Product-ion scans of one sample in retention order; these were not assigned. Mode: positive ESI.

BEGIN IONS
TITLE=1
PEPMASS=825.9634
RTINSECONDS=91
243.9017 7
245.8995 12
246.8790 6
247.8856 9
247.9276 7
263.8819 6
579.9354 8
581.9366 11
657.9506 6
693.9316 8
695.9500 6
711.9402 6
822.0081 7
825.9651 100
END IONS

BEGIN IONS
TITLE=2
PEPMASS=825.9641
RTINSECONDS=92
183.8995 4
245.8904 4
245.9423 5
263.8961 5
266.8849 6
337.8985 8
340.9453 6
429.9451 5
469.9134 5
581.9382 14
582.9317 7
673.9434 4
693.9741 6
825.9716 100
END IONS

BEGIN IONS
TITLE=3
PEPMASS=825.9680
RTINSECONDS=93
230.1012 5
245.8916 11
263.9051 9
272.9161 6
273.9109 5
335.9012 5
363.9057 5
454.9003 5
469.9135 13
543.7250 5
583.8970 5
693.9395 10
694.9550 5
825.9686 100
END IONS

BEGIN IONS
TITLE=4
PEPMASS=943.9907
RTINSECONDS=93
188.9877 2
347.1654 4
368.4292 5
452.9393 3
480.4765 3
545.9391 6
566.9651 4
655.9528 3
769.9731 2
779.0439 3
789.9894 3
827.9119 4
902.9208 3
943.9953 100
END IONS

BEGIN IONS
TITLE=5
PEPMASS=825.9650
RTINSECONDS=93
265.9456 6
268.8769 6
296.9361 5
357.8998 8
360.9280 7
411.9456 5
439.9485 6
565.9658 6
566.9766 5
581.9280 10
675.9702 6
693.9631 9
695.9573 12
825.9706 100
END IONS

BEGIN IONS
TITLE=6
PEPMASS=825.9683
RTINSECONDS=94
205.0711 4
245.8924 11
246.9150 4
258.8972 6
263.8809 7
321.9380 4
358.8796 5
366.9493 5
464.9259 7
490.9349 4
581.9291 11
693.9473 8
822.0173 4
825.9700 100
END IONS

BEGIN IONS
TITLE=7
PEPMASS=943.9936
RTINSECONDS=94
271.1665 6
451.9970 7
499.0421 5
563.9561 4
565.9374 4
565.9730 3
676.9557 4
687.8064 3
789.9782 9
790.0145 6
901.9856 4
940.9804 14
941.3264 6
943.9999 100
END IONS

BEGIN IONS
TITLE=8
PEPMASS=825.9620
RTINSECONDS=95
209.1151 6
245.8972 6
247.8947 6
264.8878 6
265.9066 6
271.9270 7
329.9907 7
355.9072 10
358.8934 15
369.0119 6
467.9465 6
583.9429 8
756.6907 6
825.9595 100
END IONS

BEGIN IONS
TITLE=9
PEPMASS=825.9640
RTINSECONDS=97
229.9288 6
244.8715 6
245.8771 6
247.8864 9
263.9039 6
321.9250 5
355.9132 12
469.9263 14
559.9493 5
581.8970 6
581.9493 6
645.9674 6
693.9369 10
825.9722 100
END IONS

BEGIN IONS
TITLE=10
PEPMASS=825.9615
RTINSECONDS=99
245.8912 4
248.9120 3
250.8957 3
263.9093 8
268.8785 5
281.9096 3
317.9286 4
449.9101 3
469.9296 5
574.1918 5
582.8749 3
658.2612 4
694.9230 4
825.9713 100
END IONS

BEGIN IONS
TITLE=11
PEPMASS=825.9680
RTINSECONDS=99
191.9581 4
228.9097 4
304.0113 5
335.8999 7
360.8718 5
431.9662 5
449.8985 4
469.9338 5
471.9908 4
581.8675 5
581.9291 7
665.9660 5
693.9556 7
825.9691 100
END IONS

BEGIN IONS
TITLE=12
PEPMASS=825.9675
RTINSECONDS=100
228.9133 7
254.9270 8
353.9074 6
376.8945 7
439.9855 8
472.9378 6
488.7845 6
491.1372 8
581.9192 7
583.9356 6
673.9319 7
693.9330 8
695.9503 8
825.9621 100
END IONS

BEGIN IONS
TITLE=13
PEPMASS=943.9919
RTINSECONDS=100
247.9264 5
337.9119 6
424.4928 11
454.9492 7
509.9009 5
518.9785 4
565.9175 9
571.7665 6
678.9681 6
730.8633 6
770.9796 5
807.8804 5
901.9363 8
943.9941 100
END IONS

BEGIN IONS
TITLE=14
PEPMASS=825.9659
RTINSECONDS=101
245.8946 7
283.1003 6
315.8944 7
339.9080 7
380.8945 7
391.9186 8
449.9105 7
449.9995 6
469.9190 10
480.6989 6
581.9192 8
693.9290 9
790.0073 6
825.9674 100
END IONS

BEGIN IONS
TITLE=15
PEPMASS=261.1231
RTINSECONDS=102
107.0453 70
120.9857 68
214.9245 49
216.1057 51
234.9559 55
245.0904 100
END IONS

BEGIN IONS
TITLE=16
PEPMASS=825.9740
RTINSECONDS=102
136.9993 5
236.9359 6
245.8990 8
247.9327 6
263.9073 18
337.9039 6
357.8908 6
360.8785 8
469.9350 6
470.9074 6
581.9587 7
677.9864 6
693.9719 8
825.9622 100
END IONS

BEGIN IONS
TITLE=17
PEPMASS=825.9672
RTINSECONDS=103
245.8942 5
263.9019 7
266.8849 7
294.9415 6
299.9203 6
337.8957 7
339.9031 5
350.9742 5
365.9387 5
385.9650 5
689.9923 5
693.9677 7
695.9504 5
825.9717 100
END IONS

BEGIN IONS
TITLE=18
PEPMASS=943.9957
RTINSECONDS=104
283.1185 7
377.8910 9
424.4705 7
433.9668 2
509.9006 9
657.1186 5
769.9641 6
785.9804 8
791.0293 7
889.9600 6
902.0154 4
943.9874 100
END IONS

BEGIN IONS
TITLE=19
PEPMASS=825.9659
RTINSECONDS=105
83.0210 7
188.9124 5
263.8865 7
336.8910 5
339.8947 6
360.8802 5
447.9319 5
469.9221 10
561.9206 7
581.9331 9
693.9589 5
694.9848 5
695.9576 6
825.9668 100
END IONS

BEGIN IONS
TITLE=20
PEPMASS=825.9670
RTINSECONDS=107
155.0008 6
247.8965 8
316.8278 7
338.8881 6
360.9029 6
433.9128 7
449.9238 9
469.9119 6
477.9305 8
583.9439 6
693.9500 7
694.9427 7
822.0332 9
825.9716 100
END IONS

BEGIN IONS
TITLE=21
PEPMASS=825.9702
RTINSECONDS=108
234.9509 5
245.8979 6
254.9225 5
263.9060 6
265.9102 4
337.8984 4
427.9123 7
447.9219 5
450.9283 4
469.9206 6
581.9345 7
658.9522 5
696.9539 4
825.9650 100
END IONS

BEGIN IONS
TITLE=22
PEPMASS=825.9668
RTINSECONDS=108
245.8962 10
263.9036 16
264.9030 8
329.9183 8
337.8923 6
339.8935 8
358.8919 7
472.9160 6
503.9499 6
581.9362 12
633.8625 6
672.8044 6
693.9670 9
825.9681 100
END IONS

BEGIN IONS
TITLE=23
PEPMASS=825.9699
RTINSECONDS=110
232.9170 5
244.8808 5
245.8335 4
321.9272 6
337.8976 6
431.9041 5
471.9037 5
504.3096 4
541.9210 5
581.9416 6
693.9373 8
694.9464 4
695.9508 5
825.9681 100
END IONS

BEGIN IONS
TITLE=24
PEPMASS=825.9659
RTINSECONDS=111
216.9735 6
245.8920 17
248.8982 6
260.8893 7
319.9332 10
335.9151 7
355.9075 12
427.9017 7
478.9285 9
561.9431 6
580.9540 6
677.9756 7
779.0682 6
825.9747 100
END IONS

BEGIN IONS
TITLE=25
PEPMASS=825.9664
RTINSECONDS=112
183.9065 5
202.0864 5
228.9165 5
243.8928 7
245.8827 8
247.8850 4
252.9224 6
263.9018 10
335.9062 8
419.9352 5
581.9362 13
693.9426 15
695.9883 6
825.9675 100
END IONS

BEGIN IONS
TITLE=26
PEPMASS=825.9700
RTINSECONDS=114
245.9006 9
263.9050 9
274.9411 7
331.9788 6
335.9001 9
404.9397 9
411.1064 7
520.2949 7
528.9177 6
581.9297 13
582.9310 9
693.9283 11
695.9541 9
825.9625 100
END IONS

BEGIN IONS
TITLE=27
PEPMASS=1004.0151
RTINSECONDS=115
284.9444 10
337.8700 9
508.0088 10
545.0126 10
602.9298 4
657.9868 10
717.8721 12
856.9244 9
863.3037 7
871.0108 7
943.9958 100
944.9653 13
END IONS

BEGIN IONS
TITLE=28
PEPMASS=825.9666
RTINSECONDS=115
227.9273 8
247.8902 8
249.8956 7
261.9105 10
265.9027 8
339.8988 7
358.8161 9
368.9932 9
449.9110 11
469.9255 12
581.9217 14
581.9652 11
693.9449 15
825.9615 100
END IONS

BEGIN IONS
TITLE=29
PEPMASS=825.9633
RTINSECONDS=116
228.9092 5
229.9092 5
245.8961 6
252.9406 4
263.9060 14
339.8829 4
357.9064 8
449.9104 5
469.9097 6
565.1566 5
669.8265 5
822.0112 4
824.0178 7
825.9623 100
END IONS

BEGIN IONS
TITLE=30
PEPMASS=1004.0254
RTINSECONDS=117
233.1001 15
377.9008 15
397.8845 10
456.7635 10
603.0735 3
609.1934 9
746.1388 18
789.9670 8
837.8174 7
898.2072 7
943.9829 100
944.9918 20
945.9907 7
953.6158 5
END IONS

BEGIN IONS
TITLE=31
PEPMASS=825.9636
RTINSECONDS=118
244.9321 6
245.8931 6
245.9362 7
247.8948 5
337.9098 10
345.8613 6
435.9616 6
559.9449 9
581.8943 6
693.9429 12
694.9551 7
695.9420 7
822.0142 11
825.9614 100
END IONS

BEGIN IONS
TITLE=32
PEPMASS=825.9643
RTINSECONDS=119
228.9005 10
257.9402 8
266.8832 9
277.9099 8
320.9255 8
337.8960 18
339.8960 9
357.9082 14
358.8863 9
527.2667 9
563.9500 9
581.9413 18
693.9507 9
825.9703 100
END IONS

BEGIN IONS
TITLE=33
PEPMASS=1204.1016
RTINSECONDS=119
269.2040 9
283.0269 6
283.1051 73
284.1130 8
367.0627 5
421.1126 6
436.9400 6
582.6481 6
643.9986 6
707.2155 5
943.8638 7
943.9931 100
944.9929 24
1053.2755 6
END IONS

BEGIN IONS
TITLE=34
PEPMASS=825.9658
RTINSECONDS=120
251.9465 8
256.9695 9
272.9401 9
319.9374 10
335.1037 7
359.8884 9
450.9039 8
471.1878 7
528.1716 9
581.9425 16
582.9252 14
693.9446 10
728.9999 11
825.9686 100
END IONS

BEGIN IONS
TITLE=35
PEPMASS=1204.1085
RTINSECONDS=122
168.0662 7
283.1072 91
284.1139 23
285.1161 8
301.1070 10
324.1401 12
758.1943 9
829.1577 12
871.8971 13
943.9234 9
943.9909 100
944.9633 13
945.0093 25
1006.0081 11
END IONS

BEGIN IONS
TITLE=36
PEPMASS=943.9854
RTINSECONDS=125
331.9814 9
480.4809 13
637.3018 5
718.4269 4
755.0677 5
769.9719 5
780.0991 8
789.9994 11
851.3126 5
901.0408 5
943.9982 100
END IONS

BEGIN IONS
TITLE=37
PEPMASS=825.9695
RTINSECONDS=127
247.9364 6
263.9008 8
264.8813 6
265.9171 6
285.9637 8
337.9010 9
340.9413 6
441.9242 6
471.9166 6
472.9633 6
521.8539 6
543.9570 6
693.9504 12
825.9709 100
END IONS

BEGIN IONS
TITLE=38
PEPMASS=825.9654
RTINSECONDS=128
166.9489 7
245.8952 8
249.0184 6
266.8867 6
283.1726 6
315.9104 6
337.8961 14
405.9028 6
449.9060 7
507.1703 7
582.9344 5
693.9396 6
739.5709 6
825.9698 100
END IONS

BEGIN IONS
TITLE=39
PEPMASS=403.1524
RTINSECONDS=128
132.1006 24
308.9242 11
398.8521 12
399.2467 15
401.2731 22
403.1525 100
END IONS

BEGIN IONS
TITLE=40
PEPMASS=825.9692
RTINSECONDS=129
228.8871 4
245.8964 6
254.9206 6
263.9174 3
274.9353 5
299.9227 4
317.9266 3
337.9019 9
469.9286 5
523.9684 4
581.9377 6
582.8976 5
695.9448 4
825.9725 100
END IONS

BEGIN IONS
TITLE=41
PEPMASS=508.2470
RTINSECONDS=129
110.0720 11
175.0767 9
223.1315 11
254.1502 12
258.1268 9
267.0066 9
391.2027 8
392.2095 6
393.0147 9
419.1812 8
419.2118 6
420.2136 10
491.2533 9
508.2529 100
END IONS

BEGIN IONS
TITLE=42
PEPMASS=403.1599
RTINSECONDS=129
101.0664 20
141.0910 14
175.1253 16
200.1426 23
233.1264 27
244.1300 26
330.0379 15
365.1664 14
375.0717 16
379.8817 23
384.2501 15
400.7150 14
401.0272 13
403.1552 100
END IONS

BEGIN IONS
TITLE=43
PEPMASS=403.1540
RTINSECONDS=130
147.0697 15
149.0194 14
217.1161 15
227.1028 7
237.1877 18
243.2014 9
244.1279 78
271.0881 25
282.1721 17
299.2046 21
357.2175 4
396.2675 12
399.2391 11
403.1569 100
END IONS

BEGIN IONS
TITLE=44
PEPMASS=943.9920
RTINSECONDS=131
175.9198 3
250.9060 5
381.0038 4
443.8133 6
621.9077 5
628.6404 8
655.9698 4
657.9661 3
867.9653 3
901.9250 3
902.9821 4
908.9265 4
943.9929 100
END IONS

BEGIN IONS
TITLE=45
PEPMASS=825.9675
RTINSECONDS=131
187.9424 5
245.8983 13
247.8904 5
288.1064 6
319.9288 9
340.8984 5
358.8875 5
449.9182 7
469.9189 5
531.9203 6
581.8799 6
581.9301 8
695.9444 10
825.9645 100
END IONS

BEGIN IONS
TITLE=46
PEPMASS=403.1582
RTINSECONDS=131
159.0933 13
169.1072 16
181.0891 12
197.1247 10
217.1172 10
227.1065 9
244.1288 23
264.8612 12
267.1453 9
299.2103 16
303.0486 11
358.2295 9
401.2276 18
403.1582 100
END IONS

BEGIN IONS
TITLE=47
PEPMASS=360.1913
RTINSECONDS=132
87.0977 18
147.0784 25
164.0880 21
217.1310 35
245.1260 100
246.1207 12
247.0676 4
253.0920 6
263.1470 31
276.8569 10
360.1963 74
END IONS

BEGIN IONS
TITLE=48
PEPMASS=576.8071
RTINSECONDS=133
145.0455 30
207.1219 26
213.1267 25
217.1198 100
235.1196 41
248.1128 27
259.1285 28
266.1246 96
270.1501 24
314.1449 32
314.1681 72
350.1358 44
358.1808 26
483.2123 34
END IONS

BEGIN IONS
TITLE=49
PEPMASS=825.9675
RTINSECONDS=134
245.8932 8
247.8934 8
254.9262 10
264.8878 9
283.9136 6
358.8859 6
469.9304 6
540.9029 6
577.0747 6
581.9193 12
582.9189 13
583.9532 9
693.9554 28
825.9639 100
END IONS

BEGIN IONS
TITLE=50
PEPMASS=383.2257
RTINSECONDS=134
110.0714 29
130.0483 31
166.1224 33
217.1168 92
229.1511 29
235.1139 74
249.0957 48
266.1235 100
296.1597 36
314.1697 46
315.1739 28
363.1808 39
364.1913 34
383.2270 54
END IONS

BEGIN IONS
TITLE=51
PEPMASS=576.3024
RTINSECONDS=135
116.0715 12
155.0891 12
235.1167 43
236.1100 12
245.1331 14
249.0993 34
257.1500 16
266.1179 26
267.1367 22
295.1003 13
314.1716 100
315.1752 19
363.1281 13
475.2066 14
END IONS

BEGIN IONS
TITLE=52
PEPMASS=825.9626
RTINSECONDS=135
173.9887 8
229.9205 12
237.9570 8
243.8984 11
244.8714 8
248.8878 8
335.9050 7
409.9353 9
427.9219 10
451.9124 8
469.8976 8
471.9127 8
693.9420 10
825.9697 100
END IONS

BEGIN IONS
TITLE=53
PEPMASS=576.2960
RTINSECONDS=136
183.1533 17
208.1256 19
217.1118 39
226.1162 16
235.1166 15
248.1183 16
249.1036 20
266.1238 33
296.1705 15
314.1735 100
316.1763 15
339.2040 16
363.1800 29
573.3107 16
END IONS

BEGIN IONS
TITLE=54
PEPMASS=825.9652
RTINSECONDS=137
243.9442 5
244.8890 7
245.8842 6
250.9100 5
263.8815 6
263.9134 6
303.0856 6
321.9268 6
337.9084 9
544.9723 5
581.9542 7
638.1726 5
787.3503 8
825.9631 100
END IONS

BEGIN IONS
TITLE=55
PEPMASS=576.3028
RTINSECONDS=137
110.0669 33
183.1448 31
197.0344 28
209.0324 35
217.1171 82
229.9074 28
235.1152 30
249.1032 31
266.1233 40
314.1733 45
363.1588 30
428.2095 33
517.2029 29
576.2963 100
END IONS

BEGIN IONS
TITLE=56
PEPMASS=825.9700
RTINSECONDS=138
245.9051 6
254.9227 5
337.9062 6
355.8995 6
359.9176 4
387.9218 5
449.9199 4
469.9229 4
579.9643 4
693.9522 8
695.9395 4
747.0057 5
789.9329 4
825.9702 100
END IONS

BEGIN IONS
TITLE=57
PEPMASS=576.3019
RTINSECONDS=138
110.0707 11
191.0813 15
197.0471 13
203.1073 11
218.1314 11
256.9671 13
259.9343 11
266.1241 38
314.1713 100
339.2078 15
363.1821 13
365.1871 12
403.1565 22
573.3090 20
END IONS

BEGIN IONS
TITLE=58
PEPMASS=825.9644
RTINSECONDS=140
242.0973 8
245.8918 21
246.9282 7
247.8858 8
261.9014 6
335.8999 6
339.9036 9
341.2531 6
451.9072 8
469.9105 7
479.5839 10
581.9460 9
821.9428 8
825.9730 100
END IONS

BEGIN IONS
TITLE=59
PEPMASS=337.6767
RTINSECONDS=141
82.9433 10
101.0711 6
107.0442 7
130.0290 9
143.0886 5
143.1160 42
171.1111 32
233.1368 8
241.0873 7
244.1287 100
245.1277 23
261.1275 10
270.0773 7
334.0853 6
END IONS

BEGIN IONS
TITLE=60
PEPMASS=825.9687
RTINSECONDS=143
227.9255 12
229.9261 8
243.8995 7
247.9238 8
250.8752 10
266.8803 16
285.9834 8
304.9403 8
555.3249 9
559.9370 8
581.9285 9
693.9598 14
718.9662 8
825.9705 100
END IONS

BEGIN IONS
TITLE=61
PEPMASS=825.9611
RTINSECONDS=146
228.1184 10
245.8924 9
247.9275 10
263.8951 9
265.8955 7
336.8929 7
469.9211 7
542.0226 6
543.9720 9
581.9285 10
644.4066 6
677.9828 6
693.9722 10
825.9661 100
END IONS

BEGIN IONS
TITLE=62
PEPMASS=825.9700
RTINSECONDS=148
209.9776 5
212.9158 5
241.1273 6
247.8837 9
248.9300 5
271.0819 5
277.9350 6
307.9080 7
408.7991 6
449.9054 7
545.9587 6
675.9615 6
694.1485 5
825.9617 100
END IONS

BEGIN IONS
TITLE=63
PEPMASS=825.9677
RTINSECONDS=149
228.9137 8
263.9055 14
297.9479 8
300.1160 7
335.9063 7
449.9124 8
468.2299 10
523.9524 10
577.9778 7
655.9803 7
657.9893 10
693.9616 8
822.9807 7
825.9658 100
END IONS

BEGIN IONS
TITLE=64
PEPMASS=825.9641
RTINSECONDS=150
110.0613 6
235.9727 8
245.8902 19
248.9287 7
266.8722 5
267.9578 9
279.0194 6
337.8967 15
338.9148 9
427.8989 8
470.4896 6
581.9498 6
693.9373 12
825.9656 100
END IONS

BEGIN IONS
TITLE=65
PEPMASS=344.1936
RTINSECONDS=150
129.0957 11
135.0046 14
323.0871 9
333.2131 15
342.1767 8
344.1924 100
END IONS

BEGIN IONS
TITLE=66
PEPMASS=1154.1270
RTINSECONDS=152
233.0776 5
233.1286 10
433.1138 6
565.0637 6
565.2805 5
617.1006 6
677.7369 9
756.2054 5
781.1196 6
943.8027 6
943.8765 15
943.9962 100
944.9916 32
945.9933 12
END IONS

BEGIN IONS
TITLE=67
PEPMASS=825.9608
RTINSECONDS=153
166.0503 44
229.9175 100
254.9224 47
283.9157 61
287.9975 46
293.1786 42
304.9196 46
337.8892 62
339.9269 54
359.9131 53
371.0688 48
404.1557 50
581.9329 57
695.9408 66
END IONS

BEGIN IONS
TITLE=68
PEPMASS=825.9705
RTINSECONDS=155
175.9884 9
227.9263 8
244.8890 9
245.9003 7
274.1094 8
276.9011 7
338.8965 8
357.9068 16
469.9184 8
529.0569 7
563.9205 8
607.6576 9
693.9402 13
825.9703 100
END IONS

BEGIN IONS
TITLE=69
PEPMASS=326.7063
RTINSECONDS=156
130.0451 9
147.0694 12
169.1318 16
185.1636 42
186.1677 10
197.1332 44
198.0486 10
198.1327 13
213.1508 11
227.1046 14
244.1321 100
267.2642 14
282.2177 10
311.2160 13
END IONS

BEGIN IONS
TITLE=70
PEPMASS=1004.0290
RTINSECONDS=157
202.0882 12
246.9232 11
439.1258 11
557.7461 12
579.7175 15
587.1196 12
617.9456 10
709.9927 11
790.9939 12
867.3732 13
878.2477 12
943.9938 100
944.9927 21
946.0085 12
END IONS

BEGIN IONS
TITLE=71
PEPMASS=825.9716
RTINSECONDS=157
161.0264 13
243.0498 20
245.8900 21
262.8887 15
263.9038 15
264.8903 21
337.9133 21
339.8957 26
355.9240 13
581.0878 14
583.9255 16
614.1435 13
693.9705 18
825.9676 100
END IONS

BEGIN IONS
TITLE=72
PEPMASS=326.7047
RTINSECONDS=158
101.0702 19
147.0238 11
147.0714 14
169.1319 17
185.1653 47
213.1675 14
228.1082 11
244.0379 12
244.1295 100
245.1320 22
267.2136 10
267.2679 10
285.2713 13
310.2103 15
END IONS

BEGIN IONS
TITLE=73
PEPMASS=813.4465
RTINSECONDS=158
171.1134 27
184.1526 19
197.1313 22
217.1152 19
243.1494 21
263.1465 19
284.2056 20
391.2350 19
418.2164 18
529.2890 19
556.1341 19
597.3204 30
680.1900 25
813.4386 100
END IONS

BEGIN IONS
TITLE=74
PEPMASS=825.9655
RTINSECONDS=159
166.0254 11
227.9273 9
263.9048 10
281.9102 10
317.9278 9
339.9092 9
355.9068 12
449.9165 10
453.9557 9
470.9039 9
573.2966 8
581.9321 10
695.9517 9
825.9713 100
END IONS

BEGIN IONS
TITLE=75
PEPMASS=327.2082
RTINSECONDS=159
86.0629 10
126.0618 9
135.1227 9
147.0841 16
169.1353 21
183.1471 10
184.1579 9
185.1649 43
197.1261 11
227.1028 28
244.1278 100
245.1295 21
310.2099 18
311.2119 12
END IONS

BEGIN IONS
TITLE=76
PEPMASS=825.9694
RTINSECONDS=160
227.9257 6
228.9031 7
229.1454 8
248.1282 9
254.9278 9
262.8947 7
313.8998 8
335.9004 9
337.8985 9
357.9014 11
581.9342 23
627.9653 7
652.4232 7
825.9651 100
END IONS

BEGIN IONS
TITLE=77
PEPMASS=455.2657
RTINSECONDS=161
120.0796 94
210.0558 91
221.1123 54
222.1405 79
232.1311 100
244.1234 57
285.9795 73
320.1187 30
341.1642 64
351.0770 57
352.1351 74
377.1337 81
453.1586 53
END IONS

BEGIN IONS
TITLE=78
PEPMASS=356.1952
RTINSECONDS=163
215.1120 9
241.1274 19
243.1056 11
271.1439 19
282.0755 12
298.1706 10
319.1906 18
356.1954 100
END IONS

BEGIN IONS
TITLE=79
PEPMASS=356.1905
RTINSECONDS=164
183.1470 100
188.0659 82
213.1062 77
215.0035 27
238.0397 90
267.1430 72
271.1433 82
354.2704 27
END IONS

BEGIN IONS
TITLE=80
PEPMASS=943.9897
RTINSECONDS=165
364.1828 12
409.1570 12
475.0917 13
539.2180 12
575.3280 11
585.2784 11
598.2961 13
611.7610 15
627.2416 13
748.3459 11
755.2085 12
853.0778 11
861.0983 12
943.9905 100
END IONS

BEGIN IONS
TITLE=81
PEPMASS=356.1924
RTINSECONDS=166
188.0887 9
203.1218 3
208.8160 5
213.1196 7
239.1750 7
244.1124 5
245.2137 6
271.1437 36
296.2722 9
310.1129 4
332.1653 6
354.1852 4
356.1968 100
END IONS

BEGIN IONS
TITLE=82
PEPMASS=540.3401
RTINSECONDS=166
155.1573 25
176.0854 28
177.1006 21
183.1500 39
211.1475 25
236.1259 21
247.9290 21
308.2083 21
331.2018 22
340.6576 22
395.4840 24
429.2501 22
498.4944 24
540.3367 100
END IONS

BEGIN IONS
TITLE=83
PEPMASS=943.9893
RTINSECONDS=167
267.1059 6
424.9651 12
524.6016 7
583.1408 5
594.2360 8
624.0890 6
624.3214 6
658.9841 7
816.3335 6
825.9389 6
922.0192 6
933.5239 8
940.9811 7
943.9915 100
END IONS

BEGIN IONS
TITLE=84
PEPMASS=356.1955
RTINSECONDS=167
86.0897 16
137.1343 19
138.0634 12
194.0182 15
201.1250 24
230.1122 14
254.1498 13
271.1425 48
271.1693 13
296.1462 14
317.0181 17
317.1693 15
354.1534 13
356.1985 100
END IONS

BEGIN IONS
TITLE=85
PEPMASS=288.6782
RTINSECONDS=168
86.0990 5
93.0438 4
110.0693 35
111.0718 4
116.0701 100
117.0728 4
178.1314 4
179.1323 5
206.1262 3
223.1543 22
224.1589 4
234.1190 5
251.1503 46
252.1557 10
END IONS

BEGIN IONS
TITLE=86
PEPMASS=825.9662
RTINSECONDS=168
245.8933 11
252.9281 8
263.9074 11
355.7991 11
360.8926 7
447.9293 13
470.8934 7
472.9246 7
582.9081 8
583.9346 13
693.9333 11
724.3253 7
763.4125 7
825.9622 100
END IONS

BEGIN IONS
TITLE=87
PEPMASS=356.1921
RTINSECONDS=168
148.0804 8
156.1344 10
183.1500 6
201.1220 5
215.0461 5
223.0619 10
229.1150 14
230.1219 7
234.0967 4
271.1345 7
356.1950 100
END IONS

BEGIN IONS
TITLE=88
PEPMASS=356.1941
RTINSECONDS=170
101.0665 10
141.1235 6
201.1140 9
218.1508 6
231.1221 7
250.9426 5
251.1526 14
259.1399 6
297.1595 8
308.9033 6
330.1909 6
354.1618 5
354.2848 9
356.1944 100
END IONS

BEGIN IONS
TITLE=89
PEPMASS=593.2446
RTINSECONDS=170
205.0648 10
211.1444 5
213.0735 9
239.1270 7
245.1340 12
314.1537 10
337.1396 7
344.1586 10
348.0083 5
356.2014 7
417.1758 7
495.3371 5
552.9991 9
593.2401 100
END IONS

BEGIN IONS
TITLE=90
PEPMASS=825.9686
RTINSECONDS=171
191.9655 9
243.8942 12
248.1021 12
265.9112 15
283.0663 10
289.0372 10
317.1022 13
331.8937 10
335.0216 13
335.9057 11
512.7450 14
658.9713 10
693.9583 11
825.9631 100
END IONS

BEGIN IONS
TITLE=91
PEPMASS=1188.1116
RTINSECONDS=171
267.1122 100
268.0807 5
268.1133 29
269.1099 5
283.0795 5
535.2369 5
571.9929 9
813.3228 5
943.9816 65
944.9931 16
962.2975 6
965.8956 7
1099.9539 5
1151.8878 6
END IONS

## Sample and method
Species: Staphylococcus aureus
Instrument: maXis
Run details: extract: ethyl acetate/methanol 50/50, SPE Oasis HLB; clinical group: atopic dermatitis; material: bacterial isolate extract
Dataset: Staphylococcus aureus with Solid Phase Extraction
